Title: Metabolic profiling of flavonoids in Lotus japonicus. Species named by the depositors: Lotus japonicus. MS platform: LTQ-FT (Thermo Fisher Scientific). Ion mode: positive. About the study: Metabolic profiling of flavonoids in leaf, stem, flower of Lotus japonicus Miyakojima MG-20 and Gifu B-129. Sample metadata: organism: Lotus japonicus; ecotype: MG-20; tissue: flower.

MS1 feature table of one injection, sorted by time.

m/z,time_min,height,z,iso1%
303.0512,37.36,3.3e4,-,-
376.0343,37.37,3.3e4,-,-
478.9891,37.37,2.5e4,-,-
319.1402,37.40,3.9e4,-,-
464.6042,37.42,3.8e4,-,-
932.2148,37.43,3.9e4,-,-
480.9863,37.43,3.4e4,-,-
667.3017,37.46,9.6e4,1,34
465.1175,37.48,4.6e4,1,17
690.3226,37.48,3.1e4,1,41
673.2959,37.49,1.1e5,1,32
319.1402,37.49,7.2e4,-,-
272.1925,37.49,6.4e4,-,-
440.0917,37.49,3.7e4,-,-
510.1635,37.49,2.7e4,-,-
354.1775,37.51,1.1e5,1,15
359.1329,37.51,1.1e5,1,16
695.2780,37.51,3.9e4,-,-
303.0511,37.51,2.6e4,-,-
823.2332,37.52,4.4e4,1,37
652.1517,37.52,2.5e4,2,63
579.1743,37.54,3.4e4,-,-
376.0342,37.54,3.1e4,-,-
327.1089,37.57,7.6e4,1,15
250.2104,37.60,4.3e4,-,-
599.3309,37.62,3.8e4,1,32
609.2214,37.62,3.6e4,1,35
303.0513,37.63,3.3e4,-,-
948.6812,37.71,3.7e4,-,-
716.1287,37.75,5.9e4,2,76
252.2180,37.75,5.9e4,-,-
948.1794,37.75,4.5e4,1,53
250.2104,37.75,4.5e4,-,-
991.1204,37.75,3.6e4,1,46
1073.3859,37.75,2.9e4,1,60
484.0788,37.77,7.2e4,2,43
488.0907,37.79,6.2e4,-,-
496.0623,37.79,3.7e4,2,45
376.0341,37.79,3.4e4,-,-
581.1538,37.82,4.1e4,1,26
420.6357,37.82,3.0e4,2,33
272.1925,37.83,9.0e4,-,-
420.6414,37.83,7.7e4,2,32
420.6444,37.83,5.3e4,2,46
672.1672,37.83,3.8e4,2,58
252.2180,37.85,5.6e4,-,-
305.1584,37.85,2.9e4,-,-
460.6308,37.86,3.6e4,-,-
667.3013,37.91,9.0e4,1,35
267.2370,37.94,3.4e4,-,-
654.2427,37.97,4.0e4,-,-
261.1319,37.97,3.8e4,-,-
659.1982,37.97,3.4e4,-,-
284.2080,37.97,2.5e4,-,-
619.2054,38.00,1.1e5,1,34
811.4230,38.00,7.0e4,-,-
271.1854,38.02,2.9e4,-,-
252.2179,38.06,5.6e4,-,-
295.2685,38.06,4.2e4,-,-
447.1306,38.06,2.7e4,-,-
811.9244,38.08,2.5e4,-,-
272.1924,38.11,8.4e4,1,9
271.1855,38.11,3.2e4,-,-
261.1319,38.13,3.5e4,-,-
579.1738,38.13,2.3e4,-,-
321.0982,38.16,2.6e4,-,-
305.1583,38.17,2.9e4,-,-
470.3593,38.17,2.4e4,-,-
505.3637,38.20,6.3e4,-,-
250.2104,38.20,5.2e4,-,-
810.9214,38.22,1.6e5,-,-
853.2815,38.22,5.2e4,2,82
321.1059,38.22,2.5e4,2,30
543.1863,38.25,7.6e4,1,31
538.2309,38.25,3.8e4,1,24
252.2179,38.27,5.3e4,-,-
469.3560,38.30,7.1e4,-,-
1124.6900,38.31,1.1e5,-,-
252.2180,38.31,5.9e4,-,-
581.1167,38.31,2.5e4,1,32
484.2410,38.34,3.5e4,-,-
381.0373,38.34,2.8e4,-,-
1123.6867,38.36,1.6e5,-,-
1125.6934,38.36,3.9e4,-,-
489.1965,38.36,2.8e4,-,-
267.2371,38.38,3.3e4,-,-
252.2180,38.39,5.8e4,-,-
540.6150,38.41,3.1e4,3,69
336.1854,38.45,3.3e4,-,-
793.2605,38.49,5.1e4,1,37
480.1145,38.49,3.6e4,-,-
510.0780,38.50,3.6e4,2,63
633.2430,38.50,2.9e4,-,-
498.0946,38.52,1.0e5,2,41
300.0642,38.52,4.1e4,2,23
305.1584,38.52,2.9e4,-,-
506.0808,38.52,2.7e4,-,-
974.2643,38.53,1.5e5,1,43
737.1525,38.53,4.2e4,2,89
511.0764,38.53,2.5e4,2,50
976.2119,38.53,2.4e4,2,104
957.2380,38.55,1.1e5,1,49
1087.4016,38.55,4.3e4,1,57
437.1465,38.58,6.2e4,1,25
638.1252,38.58,2.6e4,2,97
399.0674,38.59,4.0e4,2,41
884.2888,38.59,2.9e4,1,34
506.1323,38.59,2.7e4,-,-
821.0962,38.61,5.2e4,1,39
539.0978,38.61,3.4e4,2,56
863.4551,38.61,2.7e4,1,50
250.2105,38.62,5.3e4,-,-
781.1639,38.62,4.2e4,-,-
657.2408,38.62,4.1e4,1,25
295.2685,38.64,4.2e4,-,-
679.1282,38.64,4.2e4,2,86
652.2853,38.64,4.0e4,1,31
300.0405,38.64,2.8e4,-,-
305.1584,38.64,2.7e4,-,-
281.0668,38.65,7.8e4,-,-
1129.4080,38.65,3.6e4,1,51
868.2943,38.68,2.7e4,1,40
939.3213,38.68,2.7e4,1,47
599.0750,38.68,2.4e4,-,-
583.1094,38.70,1.2e5,1,28
580.1011,38.70,1.2e5,2,57
440.0706,38.70,6.8e4,-,-
515.2153,38.70,4.6e4,1,26
895.1090,38.70,4.6e4,1,40
885.1540,38.70,3.8e4,1,43
378.0312,38.70,3.0e4,-,-
627.0372,38.70,2.9e4,-,-
623.0416,38.72,7.6e4,1,30
252.2180,38.72,6.4e4,-,-
863.1720,38.72,4.8e4,-,-
333.6510,38.72,4.5e4,2,22
376.0343,38.72,3.8e4,-,-
903.1037,38.72,3.2e4,-,-
303.0490,38.72,3.0e4,-,-
720.1319,38.73,1.5e5,2,74
281.0669,38.73,1.3e5,1,10
384.0076,38.73,7.2e4,1,18
689.2842,38.73,5.2e4,1,32
673.2514,38.73,4.7e4,1,29
860.1631,38.73,4.7e4,2,83
578.1541,38.73,4.6e4,1,28
473.1833,38.73,4.3e4,1,36
579.2110,38.73,4.1e4,1,25
605.0922,38.73,3.9e4,1,21
261.1320,38.73,3.8e4,-,-
947.3648,38.73,2.8e4,-,-
754.2460,38.73,2.3e4,2,75
615.0474,38.75,4.4e4,-,-
333.6520,38.75,4.1e4,2,24
378.0313,38.75,3.3e4,-,-
440.5723,38.75,3.1e4,-,-
284.2080,38.75,2.6e4,-,-
864.1747,38.76,2.5e4,-,-
252.2180,38.78,6.3e4,-,-
1149.3200,38.78,2.5e4,1,72
559.1843,38.79,1.1e5,1,28
869.2575,38.79,4.1e4,1,51
743.1707,38.79,3.9e4,2,77
883.2024,38.79,3.8e4,2,98
388.0033,38.79,2.7e4,-,-
294.5976,38.82,9.6e4,2,22
909.2503,38.82,8.5e4,1,43
386.0045,38.82,3.7e4,-,-
904.2949,38.82,3.5e4,1,56
294.5951,38.82,3.4e4,2,26
295.0998,38.82,2.8e4,-,-
1195.3988,38.84,3.3e4,1,66
603.1402,38.84,3.0e4,2,60
536.2369,38.87,6.3e4,1,19
541.1923,38.89,6.0e4,1,26
469.3561,38.95,5.7e4,1,34
522.2509,38.95,3.3e4,-,-
926.2820,38.96,3.8e4,1,53
301.1659,38.96,2.5e4,-,-
540.6153,38.96,2.4e4,-,-
498.2572,38.98,1.3e5,1,21
503.2126,38.98,1.3e5,1,22
445.2090,38.98,8.1e4,1,22
252.2180,38.98,6.0e4,-,-
875.2644,38.98,5.2e4,1,40
250.2104,38.98,5.0e4,-,-
481.2307,38.98,4.1e4,-,-
463.2198,38.99,1.4e5,1,17
496.1898,38.99,2.8e4,-,-
945.3317,39.01,3.2e4,1,47
609.2216,39.02,9.7e4,1,29
466.0997,39.02,4.1e4,-,-
536.2670,39.02,2.6e4,-,-
495.1865,39.04,1.3e5,-,-
807.0808,39.04,3.2e4,-,-
937.3051,39.04,2.6e4,1,56
959.2878,39.06,4.1e4,1,50
946.2333,39.06,4.0e4,1,41
775.2475,39.07,3.4e4,1,42
837.3243,39.07,3.1e4,1,55
951.1887,39.09,1.4e5,1,44
503.1940,39.09,3.6e4,1,33
390.2506,39.09,3.6e4,-,-
1116.3413,39.09,3.0e4,1,64
395.2060,39.10,6.7e4,1,25
465.0882,39.10,2.6e4,-,-
767.1485,39.12,4.9e4,1,31
378.0313,39.12,3.1e4,-,-
261.1320,39.13,4.3e4,-,-
879.1353,39.15,5.0e4,1,48
551.1064,39.15,3.7e4,-,-
627.0368,39.15,3.1e4,-,-
583.1092,39.16,1.4e5,1,30
623.0412,39.16,8.6e4,1,29
858.2155,39.16,6.8e4,1,46
580.1007,39.16,5.9e4,2,63
599.0748,39.16,5.2e4,1,28
863.1711,39.16,5.0e4,1,41
615.0470,39.16,4.1e4,1,31
440.0705,39.16,3.4e4,-,-
250.2104,39.18,5.2e4,-,-
720.1315,39.18,4.1e4,2,73
895.1084,39.18,2.9e4,1,42
1159.1998,39.18,2.4e4,1,62
947.3630,39.19,1.4e5,1,51
889.3460,39.19,5.3e4,1,52
950.9535,39.21,3.6e4,1,24
305.1584,39.21,3.4e4,-,-
417.0400,39.21,3.0e4,-,-
689.2836,39.22,4.4e4,1,34
485.2016,39.24,2.3e4,-,-
950.4515,39.26,3.6e4,-,-
536.2664,39.29,8.5e4,1,23
1125.6939,39.29,3.0e4,-,-
435.0941,39.30,8.9e4,1,19
382.0310,39.30,2.3e4,-,-
378.0312,39.33,2.9e4,-,-
271.1857,39.38,3.7e4,-,-
599.3309,39.38,2.6e4,-,-
974.2642,39.39,4.1e4,1,31
957.2372,39.39,3.7e4,1,58
737.1522,39.39,2.6e4,2,63
498.0945,39.41,6.3e4,2,46
510.0778,39.41,3.3e4,2,43
300.0642,39.41,3.2e4,2,50
1087.4009,39.41,2.8e4,1,75
261.1320,39.43,4.0e4,-,-
509.1318,39.44,3.6e4,-,-
877.3979,39.44,3.0e4,1,51
467.2875,39.46,8.2e4,1,23
378.0312,39.46,2.9e4,-,-
949.2085,39.47,1.1e5,1,47
944.2538,39.47,3.0e4,-,-
483.0892,39.49,2.8e4,2,56
751.2681,39.50,5.4e4,1,35
261.1320,39.50,4.1e4,-,-
378.0312,39.50,2.9e4,-,-
707.1416,39.50,2.4e4,2,86
729.2863,39.52,1.2e5,1,30
272.1925,39.52,9.7e4,-,-
729.3224,39.52,4.3e4,-,-
711.2754,39.53,7.8e4,1,30
746.3128,39.53,6.1e4,1,28
897.2153,39.55,6.2e4,1,55
914.2423,39.56,1.2e5,1,40
667.3015,39.58,8.0e4,1,33
692.1360,39.58,7.8e4,2,65
916.1893,39.58,4.6e4,2,71
1057.3902,39.58,4.5e4,1,65
959.1302,39.58,3.7e4,1,56
476.0701,39.58,2.5e4,2,53
480.0671,39.59,4.1e4,-,-
468.0837,39.61,7.4e4,2,43
267.2371,39.63,2.6e4,-,-
520.2350,39.64,4.4e4,-,-
553.2885,39.64,3.7e4,-,-
285.0588,39.64,3.3e4,-,-
535.2778,39.66,2.5e4,-,-
505.3637,39.69,6.4e4,1,30
261.1319,39.69,4.4e4,-,-
271.1845,39.70,3.1e4,-,-
252.2180,39.72,5.1e4,-,-
811.9246,39.72,2.8e4,-,-
271.1854,39.73,3.3e4,-,-
250.2104,39.75,5.3e4,-,-
305.1583,39.75,3.2e4,-,-
559.1837,39.77,5.9e4,1,31
540.6150,39.77,2.7e4,3,92
1123.6861,39.80,1.3e5,1,68
897.2867,39.80,2.8e4,1,55
697.3117,39.81,2.7e4,1,32
509.1314,39.83,8.5e4,1,22
469.3560,39.83,7.3e4,1,31
534.2508,39.84,7.4e4,1,23
998.3234,39.87,3.6e4,1,27
271.1862,39.89,3.0e4,-,-
1043.3737,39.89,2.6e4,-,-
353.1246,39.89,2.4e4,-,-
393.1174,39.91,1.2e5,1,17
827.2063,39.92,2.9e4,1,48
458.0798,39.94,3.4e4,-,-
1061.3798,39.95,1.1e5,1,54
609.2774,39.95,8.0e4,-,-
465.2355,39.95,3.8e4,-,-
741.2650,39.95,3.6e4,-,-
893.1718,39.95,2.8e4,-,-
311.0775,39.97,3.5e4,-,-
284.2080,39.97,2.8e4,-,-
250.2104,39.98,5.2e4,-,-
295.2685,40.01,4.0e4,-,-
871.1898,40.01,2.8e4,-,-
886.2102,40.03,3.8e4,-,-
289.1658,40.03,2.6e4,-,-
457.0764,40.04,1.3e5,-,-
767.1482,40.04,4.1e4,-,-
376.0342,40.04,3.6e4,-,-
250.2104,40.06,4.4e4,-,-
607.2058,40.06,4.1e4,1,39
913.2105,40.10,4.1e4,1,46
267.2370,40.10,2.9e4,-,-
261.1320,40.12,3.7e4,-,-
378.0311,40.12,3.2e4,-,-
681.3007,40.12,2.9e4,1,38
698.3268,40.12,2.7e4,1,38
416.0151,40.12,2.5e4,-,-
997.3201,40.14,9.9e4,1,51
295.2685,40.14,3.7e4,-,-
272.1925,40.15,9.0e4,-,-
414.0182,40.15,4.3e4,-,-
965.4572,40.15,3.1e4,2,89
479.1117,40.15,2.7e4,-,-
919.3563,40.15,2.4e4,1,52
563.1791,40.17,9.9e4,1,22
250.2104,40.18,5.4e4,-,-
833.4071,40.18,4.9e4,1,41
261.1319,40.23,3.5e4,-,-
252.2180,40.24,4.8e4,-,-
609.2214,40.24,3.4e4,1,30
305.1583,40.24,3.4e4,-,-
1122.3270,40.27,2.6e4,1,57
547.3142,40.29,5.9e4,1,24
714.3219,40.32,2.3e4,-,-
371.1330,40.34,1.5e5,1,13
366.1775,40.34,1.4e5,1,16
697.2957,40.34,6.9e4,1,31
331.1402,40.34,4.8e4,-,-
418.1040,40.34,3.0e4,2,31
411.0648,40.34,2.8e4,-,-
719.2778,40.35,3.1e4,-,-
642.1562,40.35,2.6e4,2,63
819.2374,40.37,6.5e4,1,36
692.1360,40.37,3.5e4,-,-
859.1691,40.37,3.2e4,-,-
959.1300,40.37,2.7e4,1,64
914.2421,40.40,4.0e4,1,48
1057.3894,40.40,3.6e4,1,70
468.0836,40.41,4.4e4,-,-
252.2180,40.44,4.6e4,-,-
827.3597,40.44,3.4e4,1,32
681.3005,40.46,7.0e4,1,36
663.2898,40.46,5.4e4,1,36
703.2825,40.46,3.4e4,1,36
698.3268,40.46,2.4e4,1,31
252.2179,40.51,4.6e4,-,-
589.1946,40.52,5.3e4,1,31
751.3056,40.54,2.6e4,1,40
272.1925,40.57,9.4e4,-,-
250.2104,40.60,5.1e4,-,-
811.9243,40.60,2.5e4,-,-
1123.6862,40.63,1.4e5,1,67
271.1855,40.63,3.7e4,-,-
252.2179,40.65,5.2e4,-,-
540.6150,40.65,3.1e4,-,-
250.2104,40.66,5.1e4,-,-
501.1026,40.68,7.2e4,1,23
665.2853,40.71,5.5e4,1,30
844.2707,40.71,2.5e4,-,-
540.9496,40.74,2.7e4,-,-
505.3637,40.77,7.0e4,1,32
305.1584,40.79,3.4e4,-,-
468.5856,40.80,2.7e4,-,-
305.5722,40.82,2.6e4,-,-
449.0973,40.84,1.2e5,1,42
272.1925,40.84,1.1e5,1,10
471.0924,40.84,9.0e4,1,24
303.0513,40.84,4.5e4,-,-
593.0780,40.85,2.9e4,-,-
295.2685,40.86,3.4e4,-,-
1140.2441,40.88,2.8e4,1,66
951.1360,40.88,2.7e4,-,-
595.1696,40.89,1.6e5,1,27
916.1896,40.89,5.8e4,-,-
960.1337,40.89,3.3e4,-,-
692.1364,40.91,8.9e4,2,68
303.0513,40.91,5.7e4,1,16
1057.3910,40.91,3.2e4,-,-
916.6916,40.94,6.1e4,2,55
959.1308,40.95,6.0e4,-,-
961.1267,40.95,3.4e4,-,-
1140.7447,40.95,2.5e4,-,-
